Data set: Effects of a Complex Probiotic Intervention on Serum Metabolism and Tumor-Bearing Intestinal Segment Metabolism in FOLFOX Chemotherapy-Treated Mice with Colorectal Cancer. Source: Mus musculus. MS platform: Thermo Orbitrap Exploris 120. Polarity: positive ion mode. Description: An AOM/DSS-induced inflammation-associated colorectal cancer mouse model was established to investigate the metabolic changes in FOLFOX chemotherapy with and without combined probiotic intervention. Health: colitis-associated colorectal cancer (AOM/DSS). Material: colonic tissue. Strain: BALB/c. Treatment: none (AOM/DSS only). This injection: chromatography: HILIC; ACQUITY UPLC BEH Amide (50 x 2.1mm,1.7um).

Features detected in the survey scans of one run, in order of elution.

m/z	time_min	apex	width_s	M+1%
220.106	3.59	7.6e5	3	-
144.982	3.59	7.3e5	13	-
261.155	3.59	7.1e5	3	-
174.112	3.59	7.0e5	3	-
131.081	3.59	6.8e5	3	-
159.113	3.59	5.5e5	4	-
145.097	3.59	5.4e5	3	-
238.107	3.59	3.9e5	7	-
236.079	3.59	3.8e5	3	-
238.155	3.59	3.8e5	3	-
242.102	3.59	3.5e5	2	-
331.209	3.59	3.3e5	5	-
422.106	3.60	2.3e6	8	14
257.161	3.60	1.9e6	4	-
260.197	3.60	1.1e6	6	14
338.182	3.60	9.8e5	5	-
270.120	3.60	8.5e5	5	-
273.181	3.60	7.5e5	3	-
212.064	3.60	6.5e5	3	-
341.181	3.60	3.5e5	7	-
190.082	3.60	3.5e5	3	-
312.155	3.60	3.1e5	3	-
295.129	3.60	3.0e5	3	-
147.115	3.62	2.0e6	3	-
168.077	3.62	9.3e5	5	-
210.076	3.62	9.0e5	3	-
232.118	3.62	5.7e5	5	-
234.046	3.62	5.4e5	3	-
171.113	3.62	4.7e5	4	-
430.241	3.62	3.0e5	5	-
301.151	3.63	1.6e6	3	-
246.181	3.63	1.5e6	4	11
196.097	3.63	8.6e5	5	-
345.224	3.63	8.4e5	4	-
314.182	3.63	8.1e5	4	-
317.193	3.63	8.1e5	5	-
389.215	3.63	7.9e5	3	-
260.027	3.63	6.1e5	3	-
218.113	3.63	4.1e5	3	-
913.991	3.63	3.8e5	3	-
330.188	3.63	3.4e5	5	-
228.997	3.63	3.1e5	4	-
202.166	3.63	3.1e5	5	-
226.107	3.63	3.0e5	5	-
385.129	3.64	2.4e6	3	-
442.277	3.64	2.4e6	3	20
174.149	3.64	1.7e6	3	-
171.088	3.64	1.2e6	4	-
348.176	3.64	1.1e6	3	-
277.151	3.64	1.1e6	4	-
233.113	3.64	8.9e5	3	-
172.133	3.64	7.1e5	4	-
238.045	3.64	5.2e5	3	-
373.219	3.64	4.4e5	5	-
437.712	3.64	4.2e5	3	-
259.140	3.64	3.9e5	7	-
381.213	3.64	3.8e5	3	-
188.128	3.64	3.7e5	3	-
216.063	3.64	3.4e5	3	-
344.182	3.65	1.7e6	3	-
156.077	3.65	1.4e6	4	-
329.218	3.65	1.3e6	10	-
224.092	3.65	7.7e5	3	-
203.139	3.65	6.5e5	2	-
173.092	3.65	6.3e5	3	-
107.967	3.65	6.2e5	14	-
333.188	3.65	4.0e5	3	-
283.129	3.65	3.9e5	3	-
314.171	3.65	3.9e5	3	-
91.050	3.65	3.4e5	6	-
132.102	3.66	3.0e6	4	-
217.129	3.66	2.0e6	3	-
250.128	3.66	8.1e5	9	-
260.160	3.66	7.5e5	2	-
184.133	3.66	7.5e5	6	-
365.105	3.66	5.3e5	3	-
409.245	3.66	4.1e5	3	-
239.014	3.66	3.2e5	2	-
448.143	3.67	2.9e6	2	-
365.069	3.67	1.5e6	4	-
663.236	3.67	8.1e5	3	-
362.095	3.68	1.4e6	3	-
579.682	3.69	2.9e6	3	-
408.642	3.69	1.5e6	3	-
71.073	3.69	1.1e6	4	-
71.074	3.69	4.9e5	5	-
86.098	3.69	4.5e5	4	-
125.001	3.71	3.8e6	4	-
501.198	3.71	3.7e6	3	-
283.111	3.71	2.8e6	3	-
262.103	3.71	2.5e6	3	-
522.203	3.71	1.8e6	3	-
255.065	3.71	1.3e6	3	-
691.292	3.71	1.2e6	3	-
124.998	3.71	1.1e6	4	-
446.159	3.71	1.0e6	3	-
619.193	3.71	1.0e6	3	-
98.986	3.71	9.9e5	3	-
86.096	3.71	9.3e5	3	-
166.064	3.71	7.5e5	2	-
98.983	3.71	7.4e5	3	-
189.098	3.71	7.3e5	4	-
240.100	3.71	7.3e5	4	-
432.221	3.71	6.4e5	3	-
298.063	3.72	4.0e6	5	-
361.088	3.72	3.9e6	3	-
189.123	3.72	3.4e6	6	9
404.131	3.72	2.4e6	3	-
264.040	3.72	2.2e6	5	-
386.120	3.72	1.6e6	2	-
384.066	3.72	1.5e6	3	-
266.076	3.72	1.1e6	4	-
217.155	3.72	6.0e5	3	-
495.148	3.73	3.2e6	2	-
84.044	3.73	2.9e6	3	-
517.130	3.73	2.4e6	2	-
286.150	3.73	1.5e6	3	-
449.127	3.73	1.2e6	2	-
302.145	3.73	9.8e5	3	-
244.094	3.73	8.2e5	3	-
160.097	3.73	5.0e5	11	-
338.182	3.73	4.2e5	10	-
190.107	3.74	1.4e6	3	-
225.207	3.74	1.3e6	17	-
672.404	3.74	4.6e5	3	-
211.144	3.74	3.9e5	4	-
384.187	3.74	3.9e5	3	-
272.113	3.74	3.5e5	3	-
89.055	3.75	3.7e6	3	-
153.071	3.75	3.4e6	3	-
475.083	3.75	3.3e6	3	-
254.019	3.75	3.3e6	3	-
375.198	3.75	2.8e6	3	-
195.003	3.75	2.6e6	3	-
318.166	3.75	2.0e6	3	38
107.065	3.75	1.9e6	3	-
198.052	3.75	1.9e6	3	-
429.062	3.75	1.5e6	3	-
497.064	3.75	1.5e6	3	-
668.318	3.75	1.2e6	3	-
635.326	3.75	1.2e6	3	-
336.705	3.75	1.1e6	5	-
276.001	3.75	1.0e6	3	-
149.057	3.75	9.8e5	3	-
417.246	3.75	8.3e5	3	-
357.249	3.75	7.3e5	3	-
318.177	3.75	7.2e5	3	-
408.213	3.75	6.2e5	3	-
432.257	3.75	5.9e5	4	-
460.233	3.75	5.6e5	4	-
232.165	3.75	5.4e5	3	-
361.220	3.75	5.3e5	7	-
347.228	3.75	4.9e5	3	-
317.083	3.75	4.8e5	3	-
320.036	3.75	4.6e5	3	-
229.129	3.75	4.4e5	3	-
406.132	3.75	4.3e5	5	-
323.096	3.75	4.2e5	3	-
131.034	3.75	3.8e5	3	-
246.134	3.75	3.6e5	4	-
256.129	3.75	3.2e5	11	-
215.139	3.76	3.6e6	3	-
317.218	3.76	1.8e6	4	-
198.038	3.76	1.6e6	4	-
290.135	3.76	1.5e6	4	-
578.305	3.76	1.5e6	3	-
361.059	3.76	1.4e6	3	-
334.663	3.76	1.3e6	3	35
375.260	3.76	1.1e6	3	-
247.140	3.76	1.0e6	3	-
198.112	3.76	9.5e5	3	-
437.126	3.76	9.3e5	5	-
388.255	3.76	9.1e5	4	-
367.073	3.76	9.0e5	3	-
365.105	3.76	8.1e5	3	-
261.144	3.76	7.6e5	3	-
385.129	3.76	7.3e5	5	-
549.281	3.76	6.1e5	3	-
301.151	3.76	5.8e5	7	-
381.079	3.76	5.2e5	3	-
360.224	3.76	5.0e5	4	-
297.181	3.76	4.5e5	3	-
199.088	3.76	4.1e5	5	-
307.150	3.76	4.0e5	5	-
435.076	3.76	3.9e5	3	-
233.124	3.76	3.8e5	3	-
274.150	3.76	3.7e5	3	-
303.202	3.76	3.5e5	3	-
328.057	3.76	3.1e5	7	-
219.134	3.77	2.8e6	3	-
214.059	3.77	1.9e6	5	-
289.187	3.77	8.6e5	4	-
242.114	3.77	8.6e5	7	-
402.246	3.77	7.4e5	9	-
207.998	3.77	6.9e5	3	-
383.041	3.77	6.3e5	3	-
278.123	3.77	5.6e5	3	-
202.107	3.77	4.9e5	5	-
214.006	3.77	4.4e5	4	-
370.197	3.77	4.2e5	3	-
